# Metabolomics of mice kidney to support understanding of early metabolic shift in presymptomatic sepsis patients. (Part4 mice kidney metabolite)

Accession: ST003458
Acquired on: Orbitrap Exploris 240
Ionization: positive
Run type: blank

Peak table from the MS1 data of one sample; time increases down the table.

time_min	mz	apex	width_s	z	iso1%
6.86	223.133	3.1e4	7	-	-
6.87	210.089	1.6e5	4	-	-
6.87	187.133	1.4e5	5	-	-
6.87	364.226	1.3e5	5	-	-
6.87	444.244	1.2e5	3	-	-
6.87	242.115	1.2e5	5	-	-
6.87	193.084	7.7e4	3	-	-
6.87	111.044	6.1e4	10	-	-
6.87	67.054	5.4e4	18	-	-
6.87	229.107	5.2e4	8	-	-
6.87	485.812	3.2e4	23	-	-
6.87	185.081	2.9e4	32	-	-
6.87	434.853	2.9e4	10	-	-
6.88	326.709	4.4e5	3	2	31
6.88	109.101	3.8e5	5	1	10
6.88	335.223	2.2e5	3	-	-
6.88	548.328	1.8e5	3	-	-
6.88	318.196	1.6e5	3	-	-
6.88	258.134	1.5e5	3	-	-
6.88	287.148	1.0e5	32	-	-
6.88	255.120	9.6e4	5	-	-
6.88	248.901	6.0e4	94	-	-
6.88	212.165	5.6e4	14	-	-
6.89	372.259	1.7e5	5	-	-
6.89	394.244	4.1e4	4	-	-
6.89	90.055	3.6e4	181	-	-
6.89	296.899	3.5e4	69	-	-
6.89	141.031	3.4e4	51	-	-
6.89	269.211	3.1e4	81	-	-
6.90	140.107	4.8e5	3	-	-
6.90	95.085	4.0e5	5	-	-
6.90	283.106	3.0e5	3	-	-
6.90	386.239	1.8e5	3	-	-
6.90	112.112	1.5e5	3	-	-
6.90	237.170	1.1e5	9	-	-
6.90	496.156	8.1e4	3	-	-
6.90	253.105	4.2e4	31	-	-
6.90	192.102	4.1e4	15	-	-
6.90	71.085	3.8e4	3	-	-
6.90	129.048	3.1e4	59	-	-
6.90	256.264	2.7e4	83	-	-
6.91	348.722	4.7e5	3	2	31
6.91	357.236	4.7e5	3	2	39
6.91	198.185	5.7e4	184	-	-
6.91	490.322	5.2e4	5	-	-
6.91	163.039	4.8e4	17	-	-
6.91	257.137	4.4e4	7	-	-
6.92	173.081	1.9e5	3	-	-
6.92	592.354	1.5e5	2	-	-
6.92	234.134	1.3e5	3	-	-
6.92	239.089	7.2e4	5	-	-
6.92	311.244	6.8e4	3	-	-
6.92	299.149	5.7e4	5	-	-
6.92	371.168	5.0e4	3	-	-
6.92	98.096	4.5e4	31	-	-
6.92	162.112	3.5e4	83	-	-
6.92	177.091	3.3e4	9	-	-
6.94	408.252	1.7e5	3	-	-
6.94	299.055	5.4e4	3	-	-
6.94	106.086	3.8e4	67	-	-
6.95	370.736	4.1e5	3	2	48
6.95	298.163	2.8e5	3	-	-
6.95	87.044	1.8e5	21	-	-
6.95	258.170	1.3e5	3	-	-
6.95	416.285	1.3e5	5	-	-
6.95	210.149	6.9e4	7	-	-
6.95	136.076	6.2e4	6	-	-
6.95	121.954	3.5e4	7	-	-
6.95	224.956	3.5e4	59	-	-
6.95	300.290	3.3e4	92	-	-
6.95	512.796	3.1e4	6	-	-
6.96	294.179	4.8e5	3	-	-
6.96	227.175	4.7e5	3	-	-
6.96	272.197	3.1e5	3	-	-
6.96	182.190	3.0e5	3	-	-
6.96	740.464	2.9e5	3	1	38
6.96	201.112	1.0e5	6	-	-
6.96	215.175	1.0e5	4	-	-
6.96	199.095	9.6e4	6	-	-
6.96	933.463	9.0e4	5	-	-
6.96	177.112	8.2e4	5	-	-
6.96	216.100	7.3e4	7	-	-
6.96	243.122	6.8e4	21	-	-
6.96	280.152	5.4e4	6	-	-
6.96	248.126	5.3e4	4	-	-
6.96	166.086	4.9e4	25	-	-
6.96	84.081	4.6e4	23	-	-
6.96	134.959	4.1e4	48	-	-
6.96	240.159	3.9e4	7	-	-
6.96	85.101	3.4e4	88	-	-
6.96	138.091	2.7e4	3	-	-
6.97	453.344	4.1e5	3	1	28
6.97	115.075	3.6e5	4	-	-
6.97	430.265	1.5e5	3	-	-
6.97	151.075	9.2e4	5	-	-
6.97	198.149	6.2e4	21	-	-
6.97	260.186	5.8e4	3	-	-
6.97	180.102	5.3e4	15	-	-
6.97	934.757	4.4e4	5	-	-
6.97	295.152	3.5e4	3	-	-
6.97	376.820	3.2e4	8	-	-
6.98	392.749	2.1e5	3	-	-
6.98	281.196	1.3e5	7	-	-
6.98	213.146	1.1e5	3	-	-
6.98	933.523	9.6e4	3	-	-
6.98	933.290	9.1e4	3	-	-
6.98	785.494	6.2e4	3	-	-
6.98	242.175	5.5e4	7	-	-
6.98	98.079	5.1e4	49	-	-
6.98	95.049	4.6e4	61	-	-
6.98	122.096	3.4e4	15	-	-
7.00	426.213	2.5e5	2	-	-
7.00	242.223	2.2e5	3	-	-
7.00	294.155	1.9e5	3	-	-
7.00	342.189	1.8e5	3	-	-
7.00	191.091	9.6e4	3	-	-
7.00	173.081	8.3e4	4	-	-
7.00	460.312	7.3e4	6	-	-
7.00	155.070	7.1e4	12	-	-
7.00	246.862	4.7e4	50	-	-
7.00	448.291	4.6e4	5	-	-
7.00	150.112	4.2e4	57	-	-
7.00	260.149	3.3e4	8	-	-
7.01	195.099	3.8e5	3	-	-
7.01	277.128	3.3e5	3	-	-
7.01	252.207	3.0e5	3	-	-
7.01	299.110	2.2e5	3	-	-
7.01	240.121	1.9e5	3	-	-
7.01	414.762	1.5e5	2	-	-
7.01	219.099	1.4e5	3	-	-
7.01	378.161	1.2e5	3	-	-
7.01	175.096	1.2e5	3	-	-
7.01	117.070	1.1e5	3	-	-
7.01	157.086	1.0e5	4	-	-
7.01	197.078	1.0e5	5	-	-
7.01	189.112	7.7e4	5	-	-
7.03	294.215	3.7e5	3	-	-
7.03	227.212	2.7e5	3	-	-
7.03	116.107	1.9e5	5	-	-
7.03	209.041	1.8e5	3	-	-
7.03	474.291	1.0e5	3	-	-
7.03	231.159	8.5e4	5	-	-
7.03	286.201	5.3e4	3	-	-
7.03	168.102	5.0e4	61	-	-
7.03	933.347	4.3e4	5	-	-
7.03	192.972	3.8e4	8	-	-
7.03	336.931	3.7e4	10	-	-
7.04	212.176	3.5e5	3	-	-
7.04	266.223	2.7e5	2	-	-
7.04	99.044	1.5e5	23	-	-
7.04	143.118	1.0e5	3	-	-
7.04	251.126	7.6e4	9	-	-
7.04	249.170	6.5e4	5	-	-
7.05	158.118	2.0e5	5	-	-
7.05	213.110	1.7e5	5	-	-
7.05	271.115	1.2e5	8	-	-
7.05	114.055	7.3e4	94	-	-
7.05	504.338	5.9e4	5	-	-
7.05	294.118	5.4e4	3	-	-
7.05	83.049	5.0e4	29	-	-
7.05	136.990	4.5e4	83	-	-
7.05	107.967	3.8e4	5	-	-
7.05	91.054	3.2e4	5	-	-
7.06	141.091	2.2e5	19	-	-
7.06	228.159	1.1e5	3	-	-
7.06	111.117	9.0e4	14	-	-
7.06	342.249	7.9e4	6	-	-
7.06	181.085	7.5e4	4	-	-
7.06	230.183	7.2e4	342	-	-
7.06	454.767	4.5e4	39	-	-
7.06	267.925	4.4e4	33	-	-
7.06	434.853	4.1e4	9	-	-
7.07	325.222	9.3e4	5	-	-
7.07	221.138	8.0e4	5	-	-
7.07	195.110	7.3e4	3	-	-
7.07	294.866	5.3e4	29	-	-
7.07	177.127	4.6e4	15	-	-
7.07	121.065	4.4e4	3	-	-
7.07	281.248	3.1e4	5	-	-
7.08	339.228	1.9e5	3	-	-
7.08	165.091	1.7e5	15	-	-
7.08	220.935	4.3e4	33	-	-
7.08	163.075	4.3e4	18	-	-
7.09	125.032	7.3e4	57	-	-
7.09	329.005	3.9e4	14	-	-
7.10	245.138	2.6e5	3	-	-
7.10	185.117	2.5e5	28	-	-
7.10	285.131	1.9e5	3	-	-
7.10	566.428	1.6e5	3	-	-
7.10	207.099	1.5e5	5	-	-
7.10	149.096	6.9e4	26	-	-
7.10	233.175	5.7e4	94	-	-
7.12	343.137	2.6e5	3	-	-
7.12	311.110	1.5e5	3	-	-
7.12	386.275	1.4e5	6	-	-
7.12	116.986	1.3e5	73	-	-
7.12	378.813	6.8e4	35	-	-
7.13	390.120	2.7e5	3	-	-
7.13	306.155	2.7e5	3	-	-
7.13	184.133	2.4e5	3	-	-
7.13	229.107	1.2e5	3	-	-
7.13	147.080	8.7e4	3	-	-
7.13	460.780	6.4e4	44	-	-
7.14	301.162	3.8e5	3	-	-
7.14	277.141	3.6e5	3	-	-
7.14	114.066	1.6e5	39	-	-
7.14	88.112	9.4e4	24	-	-
7.14	246.170	9.2e4	5	-	-
7.14	327.008	6.6e4	15	-	-
7.15	229.143	4.7e5	3	-	-
7.15	269.136	2.9e5	5	-	-
7.15	128.107	2.4e5	5	-	-
7.15	69.070	1.1e5	18	-	-
7.15	430.301	1.0e5	4	-	-
7.15	119.085	8.9e4	11	-	-
7.15	88.039	7.9e4	13	-	-
7.15	142.086	6.7e4	19	-	-
7.16	186.149	2.3e5	4	-	-
7.16	168.138	1.9e5	5	-	-
7.16	208.131	1.6e5	3	-	-
7.16	450.825	8.8e4	15	-	-
7.16	139.075	8.2e4	39	-	-
7.16	86.060	8.2e4	63	-	-
7.16	255.232	8.1e4	350	-	-
7.16	240.158	7.6e4	3	-	-
7.16	125.060	5.6e4	19	-	-
7.17	107.085	4.1e5	6	-	-
7.17	169.122	3.4e5	5	-	-
7.17	191.104	3.0e5	4	-	-
7.17	163.075	2.4e5	5	-	-
7.17	113.096	1.4e5	8	-	-
7.17	97.065	1.3e5	34	-	-
7.17	129.052	9.7e4	26	-	-
7.17	159.982	8.0e4	23	-	-
7.17	86.096	7.5e4	39	-	-
7.17	239.164	6.2e4	6	-	-
7.18	197.117	1.3e5	15	-	-
7.18	128.071	8.7e4	71	-	-
7.19	185.165	1.1e5	3	-	-
7.19	131.070	6.4e4	4	-	-
7.20	228.150	4.2e5	3	-	-
7.20	434.275	2.6e5	3	-	-
7.20	99.080	1.1e5	9	-	-
7.20	217.068	9.9e4	59	-	-
7.21	643.407	3.6e5	3	2	98
7.21	117.091	2.8e5	7	-	-
7.21	175.133	1.4e5	4	-	-
7.21	173.961	1.0e5	23	-	-
7.21	236.072	9.7e4	76	-	-
7.21	101.096	8.4e4	49	-	-
7.22	273.167	4.4e5	5	-	-
7.22	665.420	3.6e5	3	-	-
7.22	207.159	2.8e5	6	-	-
7.22	777.641	2.3e5	3	-	-
7.22	145.101	2.2e5	3	-	-
7.22	725.931	1.8e5	3	-	-
7.22	139.112	1.1e5	12	-	-
7.22	146.081	1.1e5	193	-	-
7.22	295.152	1.0e5	4	-	-
7.22	144.065	9.0e4	193	-	-
7.22	284.295	8.6e4	5	-	-
7.24	687.433	3.3e5	3	2	61
7.24	464.300	2.1e5	3	-	-
7.24	777.782	1.8e5	4	-	-
7.24	725.731	1.7e5	3	-	-
7.24	257.137	1.2e5	5	-	-
7.24	225.148	1.2e5	6	-	-
7.24	180.102	1.1e5	3	-	-
7.24	130.963	1.0e5	102	-	-
7.24	72.044	7.2e4	101	-	-
7.25	101.060	3.8e5	7	-	-
7.25	777.043	3.6e5	4	-	-
7.25	98.984	3.3e5	3	-	-
7.25	478.975	2.1e5	3	-	-
7.25	709.446	1.9e5	3	-	-
7.25	235.154	1.8e5	4	-	-
7.25	131.107	1.8e5	3	-	-
7.25	288.922	1.2e5	24	-	-
7.25	239.126	1.1e5	13	-	-
7.25	102.128	1.1e5	68	-	-
7.25	130.086	1.0e5	187	-	-
7.26	172.152	1.2e5	186	-	-
7.26	279.159	1.1e5	12	-	-
7.26	85.065	1.1e5	40	-	-
7.27	167.055	4.3e5	3	-	-
7.27	149.045	3.5e5	3	-	-
7.27	820.209	3.5e5	7	3	164
7.27	193.122	2.6e5	5	-	-
7.28	93.070	4.6e5	3	-	-
7.28	183.102	4.3e5	15	-	-
7.28	171.102	4.3e5	3	-	-
7.28	778.828	4.1e5	6	-	-
7.28	822.152	4.0e5	5	2	73
7.28	777.622	3.6e5	4	-	-
7.29	740.137	4.5e5	5	-	-
7.29	779.198	4.3e5	3	-	-
7.29	123.117	4.2e5	11	-	-
7.29	740.236	4.2e5	2	-	-
7.29	821.709	4.2e5	8	2	102
7.29	822.097	4.1e5	4	3	170
7.29	867.222	4.0e5	4	-	-
7.29	867.164	3.9e5	5	-	-
7.29	779.304	3.8e5	5	-	-
7.29	226.042	3.5e5	3	-	-
7.29	870.689	3.1e5	3	-	-
7.29	775.253	3.0e5	6	-	-
7.29	820.101	2.9e5	7	3	170
7.29	823.706	2.5e5	3	-	-
7.29	737.891	2.3e5	7	-	-
7.29	823.653	1.8e5	5	-	-
7.30	702.373	4.7e5	4	-	-
7.30	775.517	4.7e5	5	-	-
7.30	778.933	4.5e5	3	-	-
7.30	775.358	4.3e5	5	-	-
7.30	112.039	4.2e5	181	-	-
7.30	818.986	4.1e5	3	1	56
7.30	868.870	4.0e5	4	-	-
7.30	820.709	3.9e5	5	-	-
7.30	782.037	3.6e5	3	-	-
7.30	776.883	3.5e5	4	-	-
7.30	740.086	3.4e5	4	-	-
7.30	320.171	3.1e5	3	-	-
7.30	818.156	3.0e5	12	3	119
7.30	921.922	3.0e5	3	1	79
7.30	870.515	2.7e5	3	-	-
7.30	775.095	2.5e5	5	-	-
7.30	740.286	2.5e5	5	-	-
7.30	200.107	2.4e5	5	-	-
7.30	921.986	2.1e5	5	-	-
7.30	781.195	2.1e5	5	-	-
7.30	778.775	1.9e5	7	-	-
7.31	775.464	4.5e5	4	-	-
7.31	737.741	4.2e5	5	-	-
7.31	776.622	4.1e5	6	-	-
7.31	780.460	3.8e5	4	-	-
7.31	821.541	3.3e5	5	3	85
7.31	818.323	3.3e5	5	-	-
7.31	867.872	3.2e5	5	-	-
7.31	738.789	2.8e5	4	-	-
7.31	824.484	2.7e5	5	-	-
7.31	819.929	2.4e5	3	3	157
7.31	741.286	2.4e5	5	-	-
7.31	776.834	2.0e5	5	-	-
7.31	137.096	1.9e5	17	-	-
7.32	195.099	4.9e5	4	-	-
7.32	922.985	4.9e5	5	-	-
7.32	822.484	4.7e5	5	-	-
7.32	818.266	4.0e5	3	-	-
7.32	173.117	3.9e5	7	-	-
7.32	820.320	3.4e5	7	3	140
7.32	870.458	3.3e5	5	-	-
7.32	702.467	3.3e5	3	-	-
7.32	740.036	3.0e5	4	-	-
7.32	154.123	2.9e5	5	-	-
7.32	867.927	2.6e5	5	-	-
7.32	737.242	2.4e5	5	-	-
7.33	776.938	3.1e5	8	-	-
7.33	213.112	2.0e5	3	-	-
7.35	741.233	2.1e5	4	-	-
7.37	240.157	4.3e5	3	-	-
7.37	228.150	3.3e5	3	-	-
7.39	341.244	4.8e5	3	-	-
7.39	85.065	3.6e5	5	-	-
7.39	215.164	2.4e5	3	-	-
7.39	133.086	2.1e5	9	-	-
7.40	226.042	3.5e5	3	-	-
7.40	127.112	2.2e5	3	-	-
7.40	114.066	1.8e5	28	-	-
7.40	139.112	1.4e5	10	-	-
7.41	187.133	2.7e5	4	-	-
7.41	84.044	1.6e5	22	-	-
7.43	88.021	3.6e5	3	-	-
7.43	277.128	3.5e5	3	-	-
7.43	203.091	3.5e5	3	-	-
7.43	196.170	1.8e5	82	-	-
7.43	209.115	1.7e5	8	-	-
7.43	165.091	1.6e5	10	-	-
7.43	225.111	1.6e5	6	-	-
7.43	136.022	1.5e5	7	-	-
7.44	229.143	1.6e5	3	-	-
7.44	174.128	1.5e5	7	-	-
7.46	197.117	1.1e5	5	-	-
7.47	96.044	1.2e5	6	-	-
7.47	116.107	1.2e5	4	-	-
7.49	155.143	4.1e5	3	-	-
7.49	130.963	1.2e5	6	-	-
7.50	167.107	4.1e5	20	-	-
7.51	125.096	1.6e5	5	-	-
7.51	241.038	1.3e5	3	-	-
7.51	237.148	1.2e5	4	-	-
7.52	178.099	3.7e5	3	-	-
7.52	240.207	3.5e5	3	-	-
7.52	215.128	1.8e5	4	-	-
7.53	293.196	4.2e5	4	-	-
7.53	279.051	2.4e5	12	-	-
7.53	304.176	2.1e5	30	-	-
7.53	269.138	1.9e5	4	-	-
7.54	237.110	1.9e5	3	-	-
7.54	241.142	1.8e5	3	-	-
7.56	226.952	3.2e5	98	-	-
